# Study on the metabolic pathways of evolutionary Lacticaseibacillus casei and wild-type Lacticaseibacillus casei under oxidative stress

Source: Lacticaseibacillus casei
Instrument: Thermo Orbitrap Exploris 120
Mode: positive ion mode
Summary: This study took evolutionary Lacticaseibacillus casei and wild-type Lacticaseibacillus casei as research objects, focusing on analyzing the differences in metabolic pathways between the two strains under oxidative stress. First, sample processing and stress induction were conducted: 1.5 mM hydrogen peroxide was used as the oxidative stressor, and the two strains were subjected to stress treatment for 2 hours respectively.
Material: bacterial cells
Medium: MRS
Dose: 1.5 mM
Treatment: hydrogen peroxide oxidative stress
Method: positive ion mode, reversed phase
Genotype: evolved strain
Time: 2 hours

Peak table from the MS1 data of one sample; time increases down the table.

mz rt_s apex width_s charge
560.2312 42 3.9e6 2 -
305.1343 42 3.8e6 1 -
554.3047 42 3.8e6 2 -
491.7567 42 3.6e6 2 -
570.2999 42 3.6e6 2 -
320.1458 42 3.5e6 3 -
186.0872 42 3.5e6 2 -
201.6264 42 3.5e6 1 -
315.6550 42 3.4e6 2 -
767.4053 42 3.4e6 1 -
389.2390 42 3.4e6 1 -
345.2244 42 3.3e6 3 -
485.3080 42 3.3e6 2 -
338.1829 42 3.2e6 2 -
395.1674 42 3.2e6 2 -
415.1925 42 3.2e6 2 -
374.2400 42 3.1e6 2 -
209.1264 42 3.0e6 2 -
331.2340 42 2.9e6 2 -
542.2573 42 2.8e6 2 -
222.6135 42 2.7e6 1 -
403.2297 42 2.7e6 2 -
402.1984 42 2.5e6 4 -
422.2497 42 2.5e6 2 -
246.6152 42 2.4e6 1 -
367.1698 42 2.4e6 2 -
271.6501 42 2.3e6 2 -
460.2027 42 2.3e6 3 2
377.1665 42 2.3e6 2 -
356.1930 42 2.3e6 2 -
126.0550 42 2.2e6 2 -
388.2555 42 2.2e6 2 -
409.1867 42 2.2e6 2 -
389.1660 42 2.2e6 2 -
279.1009 42 2.1e6 2 -
359.1917 42 2.1e6 1 -
380.1662 42 2.1e6 2 -
384.1883 42 2.1e6 2 -
202.6289 42 2.1e6 2 -
526.2619 42 2.1e6 2 -
208.6343 42 2.1e6 1 -
342.1761 42 2.1e6 2 -
504.7288 42 2.0e6 2 -
312.1667 42 2.0e6 2 -
375.2358 42 2.0e6 2 -
194.6187 42 2.0e6 2 -
160.1332 42 2.0e6 1 -
178.6000 42 1.9e6 2 -
175.1079 42 1.4e7 4 1
189.1233 42 1.3e7 2 -
214.6344 42 1.3e7 2 2
170.0811 42 1.0e7 2 -
243.1579 42 1.0e7 2 2
430.1929 42 9.4e6 2 1
230.1863 42 7.3e6 2 -
236.1498 42 6.8e6 2 -
414.1975 42 5.8e6 3 -
251.1138 42 5.6e6 2 -
361.1717 42 5.5e6 2 -
358.1717 42 5.1e6 2 1
372.1881 42 5.1e6 3 -
313.1746 42 5.0e6 2 2
522.1866 42 5.0e6 2 -
501.2297 42 4.9e6 2 -
275.1714 42 4.9e6 2 -
641.3364 42 4.8e6 2 1
303.1665 42 4.6e6 2 -
486.2303 42 4.4e6 2 -
112.0869 42 4.3e6 2 -
263.6527 42 4.2e6 2 -
558.2518 42 4.1e6 2 2
517.2250 42 4.0e6 2 -
188.1211 42 3.9e6 1 -
119.0836 42 3.9e6 2 -
328.1736 42 3.7e6 2 -
434.7171 42 3.4e6 2 -
233.1034 42 3.4e6 2 -
329.1821 42 3.3e6 2 -
376.1824 42 3.1e6 2 -
223.6340 42 2.9e6 2 -
292.1494 42 2.8e6 3 -
553.0012 42 2.8e6 2 -
521.2207 42 2.6e6 2 -
192.1594 42 2.6e6 1 -
243.1455 42 2.4e6 2 -
181.1080 42 2.4e6 2 -
516.2422 42 2.3e6 2 -
216.1340 42 2.3e6 2 -
180.1362 42 2.3e6 2 -
163.5948 42 2.2e6 1 -
608.2734 42 2.2e6 1 -
392.2039 42 2.1e6 1 -
181.1259 42 2.1e6 2 -
204.1231 42 2.1e6 1 -
180.1237 42 2.0e6 2 -
689.2729 42 2.0e6 2 -
574.2466 43 1.0e7 2 1
201.0870 43 1.0e7 2 -
159.1128 43 6.5e6 2 -
246.1450 43 6.3e6 3 -
